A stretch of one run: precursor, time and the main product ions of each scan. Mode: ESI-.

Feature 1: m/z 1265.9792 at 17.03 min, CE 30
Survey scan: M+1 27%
m/e	Abund
339.370	885
358.979	792
479.408	1000
493.050	930
551.755	929
691.369	911

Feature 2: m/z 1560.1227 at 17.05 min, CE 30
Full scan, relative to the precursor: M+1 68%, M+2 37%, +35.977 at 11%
m/e	Abund
78.959	24
91.806	25
168.043	47
224.070	27
255.233	421
256.237	73
279.233	1000
280.236	264
480.308	43
742.537	217
743.546	143

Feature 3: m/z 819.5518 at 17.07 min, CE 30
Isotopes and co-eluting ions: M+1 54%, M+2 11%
m/e	Abund
61.988	1000
151.917	23
168.043	31
279.233	655
280.236	317
281.248	664
282.252	472
318.248	28
648.783	30
768.550	27
769.558	275

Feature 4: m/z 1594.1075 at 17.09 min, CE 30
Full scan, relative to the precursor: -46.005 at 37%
m/e	Abund
77.841	43
78.808	42
78.959	362
91.808	162
109.016	46
152.996	448
206.809	38
283.264	1000
284.269	232
303.233	46
419.258	186
437.266	48
723.492	79
810.526	128

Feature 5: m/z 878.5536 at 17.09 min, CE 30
m/e	Abund
122.001	77
224.069	84
239.237	79
259.244	87
281.249	310
283.268	89
303.233	1000
307.264	832
327.234	294
329.249	561
468.537	82
746.509	132
818.563	368
878.548	131

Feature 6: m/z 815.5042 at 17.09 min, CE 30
m/e	Abund
78.959	142
140.012	79
152.996	126
196.039	56
255.233	357
281.249	1000
283.243	176
284.246	73
305.249	46
307.264	539
308.269	228
327.233	296
328.237	224
747.515	426

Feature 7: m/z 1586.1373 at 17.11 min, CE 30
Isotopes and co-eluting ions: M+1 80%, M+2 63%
m/e	Abund
91.810	28
168.043	28
255.233	227
279.233	1000
279.264	21
280.237	54
281.249	519
742.541	155
768.552	148

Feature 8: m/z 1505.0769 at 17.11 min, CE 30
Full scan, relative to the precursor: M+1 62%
m/e	Abund
52.043	33
78.959	48
91.808	140
100.962	39
152.996	73
199.834	41
252.428	52
255.233	512
281.248	1000
283.067	42
747.522	364
1141.517	50

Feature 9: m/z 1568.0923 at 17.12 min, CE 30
m/e	Abund
78.959	177
91.805	266
91.811	142
152.996	542
154.715	90
283.264	1000
284.269	143
303.233	109
419.258	148
810.524	104
1009.662	95
1187.398	111
1230.774	99
1383.509	109

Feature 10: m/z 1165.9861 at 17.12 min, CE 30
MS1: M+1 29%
m/e	Abund
171.089	676
200.157	747
316.916	814
390.697	763
612.133	1000

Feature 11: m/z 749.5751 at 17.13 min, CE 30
m/e	Abund
78.959	333
152.996	143
154.000	30
168.043	390
171.006	54
255.233	401
256.236	380
257.240	117
281.249	947
282.252	1000
283.255	445
484.276	34
689.559	471

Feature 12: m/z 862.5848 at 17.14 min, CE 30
m/e	Abund
78.959	411
96.970	123
152.996	363
223.001	183
241.012	759
242.016	103
259.023	62
279.233	1000
280.237	580
283.264	918
284.268	643
419.256	101
420.263	82
582.314	97

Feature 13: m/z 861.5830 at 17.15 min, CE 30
m/e	Abund
78.959	267
96.970	70
152.996	247
223.001	132
241.012	581
259.024	39
279.233	964
283.264	1000
284.270	37
297.040	59
315.051	38
419.257	156
581.308	96

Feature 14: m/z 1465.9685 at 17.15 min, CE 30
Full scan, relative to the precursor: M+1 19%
m/e	Abund
67.041	570
164.173	590
192.857	586
233.821	565
729.881	703
732.844	654
768.205	669
875.533	1000
1049.849	712

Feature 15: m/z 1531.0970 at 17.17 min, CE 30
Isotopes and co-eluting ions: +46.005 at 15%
m/e	Abund
81.409	57
91.810	120
142.428	60
179.336	68
188.187	65
255.233	342
256.234	67
266.682	61
281.249	1000
282.253	249
747.512	207
930.131	76
1401.466	83
1474.964	74

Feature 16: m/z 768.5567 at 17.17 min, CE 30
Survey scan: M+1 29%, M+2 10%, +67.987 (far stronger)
m/e	Abund
121.915	45
144.122	53
168.128	43
279.232	996
281.249	1000
768.548	90

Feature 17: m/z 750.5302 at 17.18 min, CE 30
m/e	Abund
78.959	707
152.996	23
168.043	818
169.047	79
255.232	77
256.236	54
257.240	21
281.248	137
282.252	200
283.255	108
284.258	38
689.562	202
690.564	1000
750.534	102

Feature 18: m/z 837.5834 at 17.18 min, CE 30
m/e	Abund
78.959	396
152.996	691
283.265	1000
284.268	604
327.233	83
328.236	75
329.249	154
330.252	138
419.257	144
420.260	170
437.270	72
438.270	64
750.518	305
777.564	90

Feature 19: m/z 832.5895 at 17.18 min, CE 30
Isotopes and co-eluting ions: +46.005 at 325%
m/e	Abund
78.959	221
152.996	936
279.233	287
280.237	590
281.247	1000
282.253	936
283.261	798
302.113	149
510.509	158
770.548	192
772.568	490

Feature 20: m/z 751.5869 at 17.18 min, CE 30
m/e	Abund
61.996	28
65.056	39
78.959	856
168.043	903
169.047	179
170.047	36
282.252	47
311.276	37
343.396	41
526.304	38
641.505	43
690.568	281
691.567	1000

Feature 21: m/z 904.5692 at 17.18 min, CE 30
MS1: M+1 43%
m/e	Abund
112.985	1000
264.120	458
279.234	647
312.959	525
326.869	486
327.233	828
349.977	443
570.194	520

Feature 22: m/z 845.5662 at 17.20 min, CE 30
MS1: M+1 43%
m/e	Abund
56.963	25
61.988	1000
76.023	22
90.871	28
100.088	29
279.232	64
281.250	41
341.421	28
459.253	33
493.981	31

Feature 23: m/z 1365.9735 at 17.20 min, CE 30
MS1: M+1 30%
m/e	Abund
79.884	676
139.061	692
172.050	732
250.055	787
325.105	747
367.272	783
374.057	823
846.701	1000

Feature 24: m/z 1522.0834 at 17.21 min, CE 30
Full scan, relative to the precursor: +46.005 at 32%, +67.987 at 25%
m/e	Abund
52.280	82
103.688	124
228.211	109
234.653	126
255.233	809
303.232	1000
304.236	388
403.271	108
963.703	122
1382.925	147

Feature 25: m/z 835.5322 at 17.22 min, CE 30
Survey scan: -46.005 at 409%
m/e	Abund
78.959	286
152.996	522
283.266	1000
284.269	334
327.233	293
328.236	128
329.248	69
419.258	175
437.267	74
466.330	65
748.498	134
749.507	89
775.547	126
776.557	127

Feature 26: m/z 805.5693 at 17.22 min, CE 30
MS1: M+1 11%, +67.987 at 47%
m/e	Abund
255.233	703
256.237	448
257.241	108
279.233	801
280.236	1000
281.240	479
281.716	68
282.243	235
303.233	319
320.041	55
442.958	53
454.312	54
731.434	53
745.552	515

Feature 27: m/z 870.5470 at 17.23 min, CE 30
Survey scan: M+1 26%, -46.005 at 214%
m/e	Abund
61.988	92
112.986	1000
129.139	40
347.760	39
402.106	47
445.114	48

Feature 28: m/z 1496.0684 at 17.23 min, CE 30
m/e	Abund
110.851	108
140.012	106
155.885	102
193.096	105
255.233	592
303.233	1000
304.238	146
417.218	105
428.707	116
443.833	125
518.267	125
605.169	117
610.701	122
738.510	173

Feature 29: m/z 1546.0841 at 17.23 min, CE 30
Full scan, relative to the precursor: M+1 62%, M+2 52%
m/e	Abund
91.808	1000
133.776	143
208.245	146
234.358	136
255.232	500
303.232	908
327.232	144
436.010	150
455.645	144
480.671	148
542.610	153
738.503	224
849.224	159
898.265	167

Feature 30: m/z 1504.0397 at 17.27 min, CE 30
m/e	Abund
91.806	449
101.343	88
102.055	98
140.012	121
255.233	497
281.250	383
303.232	1000
304.236	130
321.107	89
344.493	109
364.900	86
705.134	100
954.615	116
1312.908	116

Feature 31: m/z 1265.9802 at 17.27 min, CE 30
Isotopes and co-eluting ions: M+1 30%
m/e	Abund
192.768	908
238.009	885
593.566	906
691.188	1000
1148.756	1000
1180.957	980
1244.451	994

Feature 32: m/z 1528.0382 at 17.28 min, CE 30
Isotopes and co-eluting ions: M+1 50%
m/e	Abund
68.780	221
71.721	183
84.906	174
91.804	231
91.809	540
94.635	172
110.351	183
152.996	355
255.232	266
281.248	368
283.264	1000
284.268	310
297.865	231
792.209	262

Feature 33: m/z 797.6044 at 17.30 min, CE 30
m/e	Abund
78.959	95
152.996	98
241.217	378
259.243	39
283.264	432
288.293	1000
303.233	603
511.305	27
737.584	203

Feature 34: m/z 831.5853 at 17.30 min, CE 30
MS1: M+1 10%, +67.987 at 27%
m/e	Abund
78.959	78
127.936	75
146.138	84
255.234	120
256.238	108
279.233	731
280.236	921
281.248	1000
282.252	641
283.255	434
303.234	145
306.250	196
451.482	98
771.563	350

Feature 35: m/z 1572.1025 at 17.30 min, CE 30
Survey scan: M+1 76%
m/e	Abund
78.959	108
80.242	100
91.805	495
91.811	295
122.129	112
166.593	97
255.233	113
259.243	109
262.694	105
281.249	637
303.233	1000
641.041	117
764.522	396
1046.030	132

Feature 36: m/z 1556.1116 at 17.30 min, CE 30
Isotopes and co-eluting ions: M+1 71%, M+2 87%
m/e	Abund
91.809	264
140.013	146
154.934	141
214.643	150
255.234	527
281.249	719
303.233	1000
307.264	173
557.450	159
633.961	149
825.671	155
900.858	142
931.837	143
970.731	173

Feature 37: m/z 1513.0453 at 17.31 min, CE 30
m/e	Abund
90.769	121
90.798	132
91.810	250
104.665	137
152.995	127
167.496	131
255.232	234
281.248	166
307.266	1000
367.913	124
378.199	126
450.350	140
773.529	235
1472.540	153

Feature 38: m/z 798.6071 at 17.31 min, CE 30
m/e	Abund
152.996	75
168.043	43
224.067	36
241.217	457
242.221	222
283.264	196
284.270	51
288.293	1000
289.296	882
303.233	242
304.236	143
451.051	36
737.582	57
738.588	367

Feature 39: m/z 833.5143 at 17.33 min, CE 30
m/e	Abund
78.959	140
152.996	138
255.232	105
281.249	963
282.253	549
283.264	437
303.234	1000
304.236	729
317.143	77
329.249	110
415.706	92
444.126	83
497.930	76
765.532	597

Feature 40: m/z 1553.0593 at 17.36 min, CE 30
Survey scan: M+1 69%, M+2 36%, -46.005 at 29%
m/e	Abund
60.075	72
78.959	271
91.807	121
99.988	70
152.996	551
184.637	83
279.233	349
283.264	1000
284.269	346
390.015	74
419.258	93
700.493	116
1096.078	84
1288.190	84

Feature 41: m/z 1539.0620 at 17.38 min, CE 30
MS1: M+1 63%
m/e	Abund
72.024	79
89.518	85
91.806	527
91.812	173
152.996	130
164.987	93
255.234	102
307.265	1000
510.121	105
606.308	110
773.529	122
789.605	101
828.774	111
1407.785	103

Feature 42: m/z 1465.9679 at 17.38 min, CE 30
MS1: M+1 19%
m/e	Abund
67.052	854
184.064	802
190.850	804
291.817	787
297.765	926
340.714	824
348.664	902
456.172	929
930.746	925
1363.908	1000

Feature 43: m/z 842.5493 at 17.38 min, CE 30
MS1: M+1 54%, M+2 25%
m/e	Abund
59.013	107
74.003	93
77.013	96
255.233	1000
285.259	164
329.248	873
632.191	134
676.326	138
792.550	432

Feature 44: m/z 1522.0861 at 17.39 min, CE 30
m/e	Abund
53.311	102
91.809	601
98.769	104
125.449	101
165.523	87
255.233	483
281.249	420
282.252	100
303.233	1000
304.235	184
680.629	122
768.384	101
876.027	127
1194.333	105

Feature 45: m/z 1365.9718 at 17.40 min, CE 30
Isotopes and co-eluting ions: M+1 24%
m/e	Abund
186.054	733
230.132	683
253.223	835
258.037	754
317.928	830
388.745	803
464.850	824
554.850	778
826.419	792
1104.520	1000

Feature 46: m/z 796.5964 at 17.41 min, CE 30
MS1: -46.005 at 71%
m/e	Abund
168.042	38
241.217	644
287.286	682
288.293	1000
288.316	30
303.232	23
466.295	26
736.576	182
737.580	263

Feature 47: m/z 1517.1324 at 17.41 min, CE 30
m/e	Abund
52.926	125
58.588	131
59.515	124
60.181	120
66.300	147
79.820	153
95.881	148
147.338	155
281.249	687
303.234	1000
304.236	157
324.676	168
429.746	195
719.460	200

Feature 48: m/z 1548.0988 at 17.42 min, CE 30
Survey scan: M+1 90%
m/e	Abund
91.805	61
91.810	72
163.548	39
224.558	35
255.233	67
259.243	81
281.249	546
303.233	1000
304.238	37
478.300	38
485.227	36
497.468	42
764.524	347
798.626	42

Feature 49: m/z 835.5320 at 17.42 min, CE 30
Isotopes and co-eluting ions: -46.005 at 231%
m/e	Abund
78.959	340
152.996	603
283.265	1000
284.268	427
327.234	300
328.236	93
419.257	74
464.312	49
465.567	51
725.342	53
748.498	165
775.552	69
776.557	75
778.544	51

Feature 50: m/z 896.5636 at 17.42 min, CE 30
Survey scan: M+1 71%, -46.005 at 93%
m/e	Abund
112.986	1000
379.111	61
626.422	65
813.187	70

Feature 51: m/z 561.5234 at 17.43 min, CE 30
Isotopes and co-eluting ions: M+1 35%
m/e	Abund
93.072	247
266.249	301
291.899	278
475.271	303
498.670	341
515.519	1000

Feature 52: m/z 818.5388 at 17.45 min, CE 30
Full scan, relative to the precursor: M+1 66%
m/e	Abund
78.959	484
180.059	52
224.071	56
252.798	50
255.234	373
267.269	677
279.233	362
281.248	236
305.248	757
403.262	1000
421.270	62
731.495	217
768.549	260
791.860	54

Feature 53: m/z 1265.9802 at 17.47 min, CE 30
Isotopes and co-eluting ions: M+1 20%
m/e	Abund
62.973	632
339.088	780
340.357	891
376.950	812
416.676	771
433.665	756
577.419	924
714.184	906
847.996	1000
926.770	968

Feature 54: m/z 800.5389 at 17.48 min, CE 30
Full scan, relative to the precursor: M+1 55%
m/e	Abund
78.959	131
241.218	122
242.221	257
281.248	111
283.264	125
288.292	489
289.295	588
290.300	142
303.233	1000
307.266	163
308.268	250
309.280	104
740.589	144
750.539	395

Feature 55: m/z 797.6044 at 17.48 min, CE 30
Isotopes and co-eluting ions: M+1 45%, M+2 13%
m/e	Abund
168.043	34
224.069	23
241.217	357
287.286	23
288.293	1000
466.292	30
737.583	255

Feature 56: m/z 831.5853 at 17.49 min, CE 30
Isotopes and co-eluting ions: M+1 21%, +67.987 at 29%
m/e	Abund
78.959	101
255.234	186
256.236	335
279.234	283
280.236	362
281.248	974
282.252	334
303.233	547
305.248	778
306.251	1000
307.256	529
764.526	161
770.562	305
771.555	496

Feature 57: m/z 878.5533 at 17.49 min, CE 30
m/e	Abund
59.013	39
78.959	117
112.986	449
168.043	117
224.069	42
255.233	98
281.249	1000
283.266	35
285.258	183
303.232	35
329.249	900
355.266	30
506.324	114
818.572	404

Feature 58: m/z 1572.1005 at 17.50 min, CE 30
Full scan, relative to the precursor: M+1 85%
m/e	Abund
53.042	153
56.491	157
68.250	150
74.536	184
91.809	853
279.412	192
297.511	204
303.232	1000
389.839	245
423.323	236
435.143	206
581.557	218
764.519	310
1283.945	229

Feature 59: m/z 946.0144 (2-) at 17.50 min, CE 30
m/e	Abund
79.652	371
80.243	362
82.980	397
87.008	548
95.671	403
112.986	1000
141.892	555
162.726	401
180.924	404
304.655	470
484.731	447
1067.265	576
1347.293	619
1351.841	630

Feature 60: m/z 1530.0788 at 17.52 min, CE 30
m/e	Abund
91.809	205
200.011	74
279.233	98
281.249	586
297.239	77
303.233	1000
304.235	288
312.864	90
397.680	84
645.885	77
748.671	84
764.528	130
765.518	141
1294.219	87

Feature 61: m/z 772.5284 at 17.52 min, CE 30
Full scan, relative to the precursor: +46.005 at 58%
m/e	Abund
78.959	44
152.996	67
171.006	38
255.234	35
279.233	1000
283.265	425
307.264	75
329.249	94

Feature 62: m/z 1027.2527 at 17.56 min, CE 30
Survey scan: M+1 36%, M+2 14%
m/e	Abund
53.913	92
56.996	79
74.035	97
91.022	448
165.041	1000
169.933	109
196.901	104
223.029	488
224.029	151
239.028	130
319.338	127
342.650	127
932.374	122

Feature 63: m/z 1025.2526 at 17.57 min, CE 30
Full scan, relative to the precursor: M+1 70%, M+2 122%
m/e	Abund
50.912	53
91.022	396
149.009	72
153.816	70
165.041	1000
223.029	326
239.059	80
345.762	65
399.360	78
607.191	76
1006.988	91

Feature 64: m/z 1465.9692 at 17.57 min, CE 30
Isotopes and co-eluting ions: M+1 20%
m/e	Abund
333.139	748
493.914	945
575.137	896
1212.105	1000

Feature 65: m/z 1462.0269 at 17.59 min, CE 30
m/e	Abund
78.959	36
140.012	59
196.038	40
255.233	340
279.233	1000
283.243	124
327.233	347
342.175	30
370.140	31
418.273	48
436.282	143
714.506	192
746.519	209
1231.378	35

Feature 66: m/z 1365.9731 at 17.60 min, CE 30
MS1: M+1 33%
m/e	Abund
61.032	729
110.142	734
138.960	773
383.766	845
583.773	854
1040.965	1000

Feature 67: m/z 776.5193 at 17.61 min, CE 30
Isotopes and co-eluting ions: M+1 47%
m/e	Abund
78.959	114
140.012	164
196.039	49
255.234	160
269.249	1000
279.234	197
280.237	172
281.249	360
282.252	262
283.242	180
283.269	313
284.268	308
327.233	525
466.291	93

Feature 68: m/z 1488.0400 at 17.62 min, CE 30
m/e	Abund
74.923	37
94.855	41
140.012	92
279.233	1000
281.248	405
283.242	104
327.234	302
361.382	53
436.283	172
437.400	47
459.398	54
527.410	50
740.523	81
746.516	90

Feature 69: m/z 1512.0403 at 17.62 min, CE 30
m/e	Abund
88.787	119
91.808	470
110.270	142
139.954	124
281.249	630
283.242	512
303.233	1000
304.238	219
327.233	672
696.964	156
746.514	220
747.517	255
1128.573	178
1243.621	171

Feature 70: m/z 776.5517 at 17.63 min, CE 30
m/e	Abund
59.013	63
78.959	99
140.012	131
196.038	65
269.249	1000
279.232	130
280.236	86
281.249	209
282.252	124
283.237	214
283.265	190
284.268	156
327.232	458
466.292	92

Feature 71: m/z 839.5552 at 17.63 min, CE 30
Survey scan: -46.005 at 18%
m/e	Abund
78.959	565
152.996	821
269.249	370
283.264	954
284.267	1000
285.270	406
303.233	648
305.239	106
329.246	127
330.251	302
331.254	157
420.260	98
752.521	130
780.552	304

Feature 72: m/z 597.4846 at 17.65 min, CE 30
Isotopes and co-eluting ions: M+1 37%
m/e	Abund
61.988	1000
91.805	59
91.811	24

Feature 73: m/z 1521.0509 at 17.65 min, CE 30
m/e	Abund
78.959	156
91.805	296
91.811	480
279.233	920
283.241	251
327.232	1000
328.237	170
436.283	138
599.463	110
747.504	163
772.526	180
773.539	359
1091.177	137
1430.337	140

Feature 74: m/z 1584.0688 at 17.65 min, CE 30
m/e	Abund
78.959	191
86.595	38
91.806	173
152.996	529
283.264	1000
284.269	217
329.249	69
419.255	141
437.266	151
749.508	49
750.516	68
924.429	37
1161.954	47
1205.399	41

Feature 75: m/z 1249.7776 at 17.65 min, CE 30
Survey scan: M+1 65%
m/e	Abund
74.025	859
87.009	685
251.231	545
284.777	539
306.085	1000
485.290	622
1071.394	732
1224.374	709

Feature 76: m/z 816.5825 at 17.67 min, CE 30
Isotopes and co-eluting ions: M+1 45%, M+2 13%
m/e	Abund
78.959	198
267.233	411
269.247	83
279.234	516
281.249	1000
281.277	80
305.249	70
307.265	238
327.234	159
329.247	226
331.264	105
502.828	51
748.521	165
756.546	347

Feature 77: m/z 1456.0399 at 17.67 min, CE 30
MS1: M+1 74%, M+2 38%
m/e	Abund
122.851	39
148.833	34
250.982	29
255.233	156
279.233	1000
281.249	285
712.037	33
714.502	72
740.523	104
757.159	34
1306.881	47

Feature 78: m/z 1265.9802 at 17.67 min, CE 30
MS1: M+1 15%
m/e	Abund
275.186	745
314.254	758
412.205	830
584.759	857
1030.013	957
1172.301	865
1182.586	1000

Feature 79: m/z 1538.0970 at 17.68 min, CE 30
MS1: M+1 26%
m/e	Abund
52.166	177
53.128	169
67.566	234
176.133	220
199.700	226
236.530	213
314.473	225
327.233	1000
341.536	267
442.043	261
706.123	312
746.508	292

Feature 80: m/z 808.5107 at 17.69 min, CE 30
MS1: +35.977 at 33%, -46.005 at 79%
m/e	Abund
78.959	24
140.012	84
196.038	30
279.233	1000
279.264	23
280.236	35
281.249	519
327.233	23
557.250	20
740.526	223

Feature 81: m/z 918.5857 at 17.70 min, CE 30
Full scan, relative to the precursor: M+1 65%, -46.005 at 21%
m/e	Abund
78.959	102
93.033	21
152.996	236
279.248	21
283.265	1000
310.818	21
327.232	75
347.856	22
414.306	25
419.255	124
584.096	25
734.412	22
858.761	24
918.579	153

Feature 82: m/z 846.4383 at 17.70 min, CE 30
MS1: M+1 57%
m/e	Abund
78.959	1000
99.926	217
179.892	897
196.895	432
239.239	376
249.130	230
311.168	415
318.384	264
327.232	273
375.233	329
502.202	856
775.612	301
846.435	415

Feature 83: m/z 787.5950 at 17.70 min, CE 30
m/e	Abund
78.959	965
96.969	69
152.996	683
168.043	650
279.233	455
280.238	281
281.250	154
283.264	1000
284.268	663
419.258	80
420.258	162
438.271	67
700.502	341
727.576	715

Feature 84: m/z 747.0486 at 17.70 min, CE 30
m/e	Abund
59.013	104
78.959	252
140.012	168
177.164	21
196.038	142
229.196	93
239.238	101
283.243	482
284.247	69
327.233	1000
328.236	271
418.272	149
436.283	393
437.284	66

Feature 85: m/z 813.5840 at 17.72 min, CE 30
m/e	Abund
78.959	438
96.969	72
152.996	714
283.264	1000
284.268	649
303.233	203
304.236	149
305.249	286
306.252	198
419.258	178
420.261	174
438.271	72
726.517	392
753.562	122

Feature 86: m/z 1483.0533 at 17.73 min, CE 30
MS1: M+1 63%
m/e	Abund
86.008	25
92.070	25
207.068	34
279.233	1000
280.237	237
281.249	385
282.252	42
295.329	29
470.733	28
719.962	29
740.521	109
741.520	168
1473.436	33

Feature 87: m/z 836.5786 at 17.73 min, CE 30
m/e	Abund
78.959	207
96.970	31
152.996	436
283.264	1000
284.267	31
285.259	25
329.249	106
419.257	177
437.267	73
465.242	27
749.514	156

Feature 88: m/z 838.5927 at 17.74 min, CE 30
m/e	Abund
78.959	445
152.996	786
153.999	124
283.264	1000
284.268	989
285.271	299
303.233	285
329.249	180
330.251	110
419.257	122
420.260	190
421.263	102
751.519	287
778.575	150

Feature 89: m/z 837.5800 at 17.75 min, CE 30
m/e	Abund
78.959	269
96.970	52
152.996	597
154.000	36
283.264	1000
284.268	581
329.249	94
330.252	65
419.258	160
420.260	123
437.268	75
438.271	66
749.509	35
750.517	197

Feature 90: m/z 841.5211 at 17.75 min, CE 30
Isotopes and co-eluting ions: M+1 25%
m/e	Abund
59.013	179
78.959	247
140.012	253
279.234	192
283.242	361
284.245	237
303.233	961
304.236	557
327.233	993
328.236	1000
343.115	173
463.304	200
773.525	988
781.556	681

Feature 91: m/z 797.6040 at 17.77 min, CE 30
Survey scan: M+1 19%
m/e	Abund
64.973	42
78.959	54
163.902	51
241.218	410
279.194	62
284.270	54
288.292	1000
501.703	52
737.575	219
758.326	48

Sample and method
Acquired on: Thermo Q Exactive Orbitrap
Method: negative mode
Run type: pooled QC
This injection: treatment: High Fat Diet; chromatography: Reversed phase; Imtakt Cadenza CD-C18 (150 x 2.1mm, 3um); genotype: CHCHD10 S55L Het; sample source: Heart
Data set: Effect of high fat diet on heart lipidome in CHCHD10 mutant mice
